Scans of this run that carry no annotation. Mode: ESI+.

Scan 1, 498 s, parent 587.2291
peaks <- data.frame(mz = c(80.046, 89.048, 123.034, 125.046, 137.050, 153.119, 163.144, 164.922, 181.154, 210.150, 231.127, 341.170, 362.257, 399.148, 418.268, 455.238, 456.233, 460.341, 481.199, 482.203, 483.212, 485.218, 487.238, 499.203, 500.219, 511.209, 512.214, 513.225, 527.201, 528.210, 529.205, 543.242, 544.236, 572.470, 585.384, 587.229),
  abundance = c(4, 4, 4, 5, 5, 4, 4, 5, 4, 5, 5, 5, 4, 4, 4, 8, 7, 4, 6, 7, 9, 6, 4, 5, 5, 14, 7, 4, 9, 5, 7, 10, 9, 5, 4, 100))

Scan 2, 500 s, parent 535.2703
peaks <- data.frame(mz = c(81.020, 109.092, 124.109, 161.061, 186.103, 191.071, 212.124, 237.126, 242.120, 246.074, 251.038, 254.087, 263.201, 282.269, 337.249, 359.131, 390.254, 419.221, 431.296, 433.199, 435.253, 447.222, 453.292, 454.305, 494.324, 495.298, 496.311, 497.280, 497.339, 506.218, 507.275, 508.283, 509.285, 510.296, 533.255, 535.270),
  abundance = c(6, 5, 5, 5, 5, 6, 5, 6, 5, 6, 5, 5, 5, 5, 5, 5, 5, 6, 5, 7, 14, 18, 12, 7, 7, 5, 5, 6, 5, 10, 16, 5, 5, 7, 6, 100))

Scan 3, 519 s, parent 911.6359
peaks <- data.frame(mz = c(134.094, 193.093, 206.892, 211.062, 224.863, 249.268, 265.327, 284.146, 301.268, 314.781, 329.114, 332.846, 363.162, 371.157, 399.175, 435.297, 439.317, 445.358, 463.143, 467.310, 468.310, 469.313, 479.329, 481.291, 495.352, 503.361, 517.348, 537.198, 541.343, 593.177, 610.346, 630.235, 655.315, 852.516, 868.511, 872.018),
  abundance = c(15, 11, 10, 12, 10, 10, 11, 11, 12, 11, 12, 11, 12, 11, 11, 11, 15, 12, 11, 100, 46, 15, 15, 12, 17, 11, 10, 11, 12, 12, 11, 12, 12, 11, 10, 10))

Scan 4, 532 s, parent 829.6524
peaks <- data.frame(mz = c(179.063, 263.844, 285.978, 297.173, 298.892, 339.802, 367.316, 368.330, 395.285, 400.281, 400.325, 418.236, 421.312, 431.263, 433.313, 437.333, 438.320, 441.333, 441.397, 441.542, 442.334, 447.673, 455.255, 468.403, 481.332, 482.333, 483.300, 483.339, 485.325, 486.324, 487.327, 490.866, 528.033, 571.320, 591.407, 608.384),
  abundance = c(8, 8, 8, 8, 8, 7, 34, 13, 9, 8, 8, 8, 10, 13, 8, 10, 8, 100, 8, 7, 34, 9, 10, 8, 10, 22, 11, 13, 85, 33, 11, 8, 9, 7, 8, 8))

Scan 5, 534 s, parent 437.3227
peaks <- data.frame(mz = c(89.022, 95.073, 97.053, 117.082, 127.035, 127.964, 149.123, 161.089, 164.919, 167.063, 168.059, 174.992, 177.126, 179.100, 189.087, 189.109, 194.042, 201.154, 211.088, 214.246, 219.209, 231.209, 242.281, 257.100, 265.082, 266.083, 267.180, 269.175, 284.243, 293.102, 297.214, 308.163, 348.190, 355.146, 435.202, 437.322),
  abundance = c(22, 26, 30, 23, 26, 24, 30, 20, 24, 23, 20, 27, 27, 23, 25, 23, 20, 27, 29, 36, 20, 28, 20, 20, 25, 22, 24, 25, 23, 26, 28, 22, 24, 22, 27, 100))

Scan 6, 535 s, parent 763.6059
peaks <- data.frame(mz = c(91.040, 162.898, 173.044, 181.155, 194.117, 200.154, 257.093, 270.151, 273.103, 280.262, 335.222, 349.705, 350.203, 365.290, 367.314, 372.741, 374.315, 381.211, 383.210, 389.304, 390.101, 390.337, 393.296, 394.302, 395.291, 415.245, 415.280, 417.269, 422.147, 488.662, 504.310, 535.398, 540.473, 588.497, 591.083, 618.309),
  abundance = c(4, 6, 5, 5, 5, 4, 5, 5, 5, 5, 6, 5, 4, 5, 19, 5, 5, 6, 7, 4, 4, 5, 100, 36, 4, 10, 8, 6, 4, 5, 4, 5, 5, 4, 4, 5))

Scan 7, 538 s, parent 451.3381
peaks <- data.frame(mz = c(95.036, 123.029, 125.048, 137.087, 138.090, 141.045, 146.097, 147.074, 153.042, 167.055, 169.016, 172.069, 177.081, 199.028, 209.065, 211.056, 228.260, 229.158, 230.158, 235.119, 260.858, 268.080, 284.749, 305.120, 306.066, 309.162, 325.291, 337.121, 369.191, 407.126, 413.262, 428.044, 437.332, 440.096, 449.293, 451.337),
  abundance = c(23, 28, 24, 30, 28, 31, 22, 30, 24, 31, 33, 23, 21, 31, 26, 34, 28, 33, 35, 27, 37, 23, 25, 27, 32, 38, 24, 27, 28, 24, 22, 26, 26, 29, 30, 100))

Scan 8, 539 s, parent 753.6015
peaks <- data.frame(mz = c(109.088, 111.103, 121.061, 121.087, 151.106, 176.919, 239.239, 259.179, 272.109, 317.115, 321.252, 336.271, 337.099, 338.100, 339.095, 341.177, 357.280, 363.275, 365.146, 367.173, 371.245, 375.320, 377.302, 378.307, 379.319, 407.335, 423.132, 427.111, 430.696, 432.696, 437.341, 441.231, 460.328, 516.208, 613.286, 690.458),
  abundance = c(8, 7, 11, 8, 7, 7, 9, 7, 8, 12, 7, 8, 24, 10, 8, 8, 7, 8, 7, 8, 8, 9, 100, 48, 22, 7, 8, 7, 7, 17, 8, 8, 7, 8, 7, 7))

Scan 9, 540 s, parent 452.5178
peaks <- data.frame(mz = c(95.071, 113.048, 120.055, 121.089, 121.107, 133.088, 143.058, 163.101, 163.137, 189.087, 191.093, 191.894, 197.125, 217.191, 221.114, 228.262, 229.264, 242.281, 242.851, 248.136, 254.036, 270.302, 281.144, 304.787, 320.911, 331.223, 339.098, 341.292, 342.982, 361.278, 367.211, 386.997, 413.327, 417.171, 423.220, 452.519),
  abundance = c(9, 8, 6, 6, 11, 8, 10, 6, 7, 9, 7, 6, 7, 7, 8, 6, 8, 7, 10, 9, 7, 8, 8, 8, 8, 9, 6, 7, 7, 6, 7, 8, 6, 9, 7, 100))

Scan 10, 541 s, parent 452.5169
peaks <- data.frame(mz = c(105.062, 133.092, 140.137, 156.963, 160.986, 164.927, 165.082, 179.060, 189.008, 189.032, 195.124, 215.171, 222.010, 228.263, 233.214, 234.077, 242.275, 248.217, 271.191, 280.295, 290.999, 295.253, 296.296, 301.144, 305.159, 307.758, 327.781, 396.269, 413.263, 414.265, 415.281, 421.220, 423.227, 452.518),
  abundance = c(8, 10, 8, 7, 5, 6, 6, 9, 5, 5, 7, 6, 7, 7, 4, 8, 8, 5, 5, 4, 6, 4, 4, 8, 5, 4, 8, 5, 8, 8, 3, 7, 10, 100))

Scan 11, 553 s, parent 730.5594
peaks <- data.frame(mz = c(80.939, 87.094, 91.038, 97.053, 107.076, 108.147, 123.104, 124.837, 135.071, 135.106, 137.082, 137.125, 146.060, 147.107, 149.121, 155.080, 157.093, 163.069, 173.120, 179.131, 183.110, 183.129, 201.156, 208.135, 229.188, 231.161, 241.195, 263.185, 267.137, 310.215, 317.206, 337.095, 480.404, 659.510, 695.526, 696.518),
  abundance = c(69, 52, 90, 55, 73, 51, 49, 50, 62, 77, 56, 48, 48, 72, 84, 50, 87, 78, 100, 49, 58, 85, 93, 53, 49, 51, 75, 54, 49, 53, 68, 56, 53, 63, 60, 50))

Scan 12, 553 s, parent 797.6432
peaks <- data.frame(mz = c(75.110, 101.058, 107.965, 121.094, 125.121, 129.000, 145.089, 168.025, 173.046, 173.091, 185.082, 189.049, 214.854, 215.134, 231.130, 232.071, 238.947, 245.145, 245.216, 259.159, 268.220, 280.115, 287.196, 338.114, 381.310, 399.324, 400.328, 401.323, 465.250, 511.339, 602.299, 679.481, 713.366, 736.508, 766.566, 795.363),
  abundance = c(14, 14, 15, 17, 12, 14, 15, 12, 14, 13, 15, 15, 13, 18, 20, 16, 14, 13, 13, 13, 13, 13, 14, 13, 33, 100, 40, 19, 13, 13, 14, 13, 15, 14, 12, 12))

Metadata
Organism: Porites
MS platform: maXis
Study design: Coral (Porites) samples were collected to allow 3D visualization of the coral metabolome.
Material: coral tissue
Study: 3D Coral Metabolomics
